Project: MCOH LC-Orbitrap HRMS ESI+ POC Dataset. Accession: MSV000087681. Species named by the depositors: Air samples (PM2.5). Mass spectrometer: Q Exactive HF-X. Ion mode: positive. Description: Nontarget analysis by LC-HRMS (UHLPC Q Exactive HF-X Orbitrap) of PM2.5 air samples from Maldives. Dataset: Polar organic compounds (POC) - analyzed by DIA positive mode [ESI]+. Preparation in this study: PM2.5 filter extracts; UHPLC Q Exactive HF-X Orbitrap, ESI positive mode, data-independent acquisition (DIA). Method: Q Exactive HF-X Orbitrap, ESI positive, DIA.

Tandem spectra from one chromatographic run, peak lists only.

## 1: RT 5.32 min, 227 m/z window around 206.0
* x=55.0546 y=15
* x=59.0607 y=11
* x=83.0932 y=7
* x=100.1156 y=100
* x=101.1179 y=7

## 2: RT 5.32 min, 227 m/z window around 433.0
* x=55.0546 y=21
* x=59.0608 y=2
* x=83.0932 y=6
* x=100.1157 y=34
* x=101.1180 y=2
* x=210.1493 y=13
* x=227.1758 y=100
* x=228.1600 y=5
* x=228.1794 y=13
* x=249.1578 y=45
* x=250.1613 y=6
* x=337.2126 y=5
* x=355.2231 y=2
* x=395.2158 y=10

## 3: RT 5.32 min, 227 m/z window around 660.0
* x=62.9821 y=13
* x=70.0654 y=14
* x=80.9554 y=22
* x=81.0410 y=11
* x=88.9844 y=33
* x=91.0627 y=20
* x=96.9254 y=21
* x=97.0320 y=10
* x=100.1157 y=35
* x=112.8960 y=47
* x=114.8932 y=17
* x=128.9536 y=17
* x=136.0622 y=19
* x=147.0033 y=10
* x=152.0572 y=11
* x=164.9210 y=48
* x=164.9303 y=11
* x=180.8948 y=13
* x=227.1759 y=35
* x=237.0795 y=19
* x=249.1578 y=100
* x=250.1610 y=14

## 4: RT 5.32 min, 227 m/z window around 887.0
* x=73.0470 y=12
* x=80.9554 y=17
* x=85.0353 y=16
* x=87.9878 y=11
* x=88.9844 y=30
* x=91.0628 y=18
* x=96.9253 y=38
* x=98.9225 y=12
* x=112.0508 y=12
* x=112.8960 y=100
* x=114.8933 y=39
* x=127.0395 y=12
* x=136.0621 y=15
* x=139.9151 y=20
* x=152.0571 y=11
* x=164.9209 y=50
* x=167.0558 y=16
* x=180.8948 y=20
* x=196.8688 y=12
* x=237.0795 y=12
* x=239.0951 y=10
* x=299.0620 y=10

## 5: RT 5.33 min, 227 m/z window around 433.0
* x=55.0546 y=23
* x=83.0932 y=5
* x=100.1157 y=34
* x=101.1180 y=2
* x=210.1493 y=11
* x=227.1757 y=100
* x=228.1599 y=5
* x=228.1793 y=13
* x=249.1577 y=45
* x=250.1613 y=6
* x=337.2126 y=4
* x=355.2232 y=2
* x=395.2158 y=8

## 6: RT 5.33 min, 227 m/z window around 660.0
* x=62.9820 y=14
* x=70.0654 y=13
* x=73.0471 y=13
* x=80.9554 y=23
* x=88.9844 y=27
* x=91.0628 y=24
* x=96.9253 y=20
* x=97.0320 y=13
* x=100.1158 y=36
* x=112.8960 y=55
* x=114.8932 y=22
* x=128.9540 y=14
* x=136.0621 y=20
* x=152.0572 y=12
* x=164.9211 y=54
* x=164.9304 y=10
* x=167.0557 y=13
* x=180.8951 y=16
* x=227.1760 y=33
* x=237.0800 y=19
* x=249.1578 y=100
* x=250.1616 y=14

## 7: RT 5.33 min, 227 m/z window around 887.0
* x=73.0471 y=10
* x=80.9554 y=19
* x=85.0354 y=14
* x=88.9844 y=22
* x=91.0627 y=15
* x=96.9253 y=33
* x=98.9226 y=8
* x=112.8960 y=100
* x=114.8932 y=35
* x=136.0622 y=9
* x=139.9149 y=14
* x=142.9391 y=9
* x=145.0500 y=14
* x=152.0570 y=10
* x=163.0605 y=9
* x=164.9209 y=43
* x=167.0560 y=12
* x=180.8949 y=18
* x=237.0801 y=15
* x=249.1586 y=10
* x=299.0628 y=12
* x=325.1138 y=8

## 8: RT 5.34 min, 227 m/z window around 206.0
* x=55.0547 y=15
* x=59.0608 y=12
* x=83.0932 y=7
* x=100.1157 y=100
* x=101.1180 y=7

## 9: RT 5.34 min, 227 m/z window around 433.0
* x=55.0546 y=19
* x=83.0932 y=5
* x=100.1157 y=31
* x=210.1493 y=10
* x=227.1758 y=100
* x=228.1599 y=4
* x=228.1794 y=12
* x=249.1577 y=43
* x=250.1614 y=5
* x=337.2125 y=4
* x=395.2159 y=7

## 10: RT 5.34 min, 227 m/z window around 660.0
* x=62.9821 y=14
* x=70.0654 y=15
* x=73.0471 y=11
* x=80.9554 y=22
* x=88.9844 y=23
* x=91.0627 y=19
* x=96.9254 y=20
* x=100.1157 y=34
* x=112.8960 y=42
* x=114.8934 y=19
* x=128.9539 y=14
* x=136.0621 y=19
* x=154.0866 y=10
* x=164.9209 y=51
* x=164.9303 y=9
* x=167.0561 y=9
* x=180.8950 y=10
* x=227.1760 y=29
* x=237.0800 y=18
* x=249.1579 y=100
* x=250.1614 y=13
* x=371.1026 y=11

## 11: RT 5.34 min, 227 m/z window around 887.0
* x=80.9553 y=19
* x=85.0353 y=10
* x=88.9844 y=17
* x=91.0628 y=18
* x=96.9253 y=38
* x=112.0507 y=12
* x=112.8960 y=100
* x=114.8933 y=42
* x=126.0551 y=10
* x=136.0623 y=15
* x=139.9149 y=16
* x=142.9390 y=9
* x=145.0499 y=10
* x=152.0570 y=11
* x=164.9210 y=43
* x=167.0558 y=13
* x=180.8950 y=20
* x=237.0798 y=14
* x=249.1579 y=10
* x=299.0623 y=11
* x=325.1136 y=9
* x=832.2372 y=13

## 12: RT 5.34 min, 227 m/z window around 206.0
* x=55.0547 y=13
* x=59.0607 y=10
* x=83.0932 y=7
* x=100.1157 y=100
* x=101.1179 y=7
